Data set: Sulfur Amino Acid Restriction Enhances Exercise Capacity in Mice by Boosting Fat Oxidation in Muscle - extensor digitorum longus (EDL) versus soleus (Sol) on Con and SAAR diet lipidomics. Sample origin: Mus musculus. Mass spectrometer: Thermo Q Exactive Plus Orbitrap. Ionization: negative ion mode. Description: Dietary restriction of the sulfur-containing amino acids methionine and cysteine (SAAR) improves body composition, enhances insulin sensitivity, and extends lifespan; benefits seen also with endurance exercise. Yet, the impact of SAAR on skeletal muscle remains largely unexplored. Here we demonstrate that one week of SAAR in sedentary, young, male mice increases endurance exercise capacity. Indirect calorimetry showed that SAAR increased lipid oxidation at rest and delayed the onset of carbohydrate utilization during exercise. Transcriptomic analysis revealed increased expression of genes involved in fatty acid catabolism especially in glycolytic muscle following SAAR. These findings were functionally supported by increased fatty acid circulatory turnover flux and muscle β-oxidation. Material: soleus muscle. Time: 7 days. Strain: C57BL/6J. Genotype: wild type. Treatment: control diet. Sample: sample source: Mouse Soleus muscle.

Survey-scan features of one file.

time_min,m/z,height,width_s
11.08,758.614,1.1e5,17
11.10,457.369,4.2e5,8
11.10,898.576,3.7e5,27
11.10,449.255,3.7e5,10
11.10,467.447,2.9e5,13
11.10,541.501,2.6e5,8
11.10,551.338,2.6e5,15
11.10,485.231,2.0e5,8
11.10,791.452,1.6e5,10
11.10,579.500,1.5e5,18
11.10,957.590,1.5e5,18
11.10,827.428,1.4e5,10
11.10,567.499,1.4e5,13
11.12,626.272,6.0e5,10
11.12,872.566,4.4e5,10
11.12,537.489,2.6e5,11
11.12,830.556,2.2e5,11
11.12,493.346,2.0e5,8
11.12,417.338,1.4e5,17
11.12,609.510,1.3e5,34
11.12,232.976,1.3e5,58
11.12,856.572,1.1e5,8
11.12,207.139,1.0e5,62
11.15,345.282,7.6e5,11
11.15,385.186,2.8e5,10
11.15,395.353,2.1e5,15
11.15,924.597,2.1e5,17
11.15,477.359,2.0e5,13
11.15,327.290,1.7e5,10
11.15,321.280,1.4e5,27
11.15,733.298,1.2e5,39
11.15,566.521,1.2e5,7
11.15,441.263,1.2e5,11
11.15,854.448,1.2e5,7
11.15,341.179,1.1e5,10
11.15,527.258,1.1e5,13
11.17,466.369,7.6e5,10
11.17,567.518,4.3e5,8
11.17,563.505,3.1e5,8
11.17,874.581,2.9e5,27
11.17,445.256,2.4e5,8
11.17,981.860,2.0e5,11
11.17,922.581,1.9e5,17
11.17,511.274,1.8e5,8
11.17,344.286,1.7e5,10
11.17,617.382,1.7e5,7
11.17,319.264,1.7e5,41
11.17,292.025,1.5e5,61
11.17,442.090,1.5e5,10
11.17,899.582,1.5e5,37
11.17,554.386,1.4e5,8
11.17,529.365,1.3e5,7
11.17,399.215,1.3e5,8
11.17,347.258,1.2e5,8
11.17,579.393,1.0e5,21
11.19,794.498,6.6e5,15
11.19,838.524,3.0e5,34
11.19,638.441,3.0e5,11
11.19,444.087,1.5e5,8
11.22,255.822,6.1e5,62
11.22,355.265,2.4e5,10
11.22,399.252,1.7e5,22
11.22,351.187,1.4e5,8
11.24,281.102,3.1e5,17
11.24,615.443,1.4e5,10
11.26,463.416,2.8e5,23
11.26,310.275,2.2e5,8
11.26,818.535,2.0e5,15
11.26,269.392,1.8e5,6
11.26,455.353,1.7e5,13
11.26,551.505,1.1e5,11
11.26,932.587,1.0e5,27
11.29,418.297,2.8e5,10
11.29,605.406,2.1e5,10
11.31,223.029,5.5e5,10
11.31,239.060,2.4e5,10
11.31,709.010,1.9e5,69
11.31,776.488,1.8e5,18
11.31,821.188,1.4e5,8
11.31,793.169,1.1e5,8
11.34,501.408,3.1e5,11
11.34,468.089,2.6e5,11
11.34,820.187,2.2e5,10
11.34,470.086,1.7e5,11
11.34,547.435,1.2e5,10
11.34,269.386,1.1e5,14
11.36,257.819,5.9e5,62
11.36,822.528,4.2e5,34
11.36,528.427,2.3e5,11
11.36,598.469,1.4e5,18
11.36,255.362,1.0e5,40
11.38,463.012,1.3e5,55
11.41,865.503,9.4e5,10
11.41,817.503,6.3e5,10
11.41,323.296,5.0e5,13
11.41,535.473,4.9e5,17
11.41,769.503,2.9e5,11
11.41,821.517,2.7e5,14
11.41,841.504,1.5e5,8
11.41,356.289,1.3e5,23
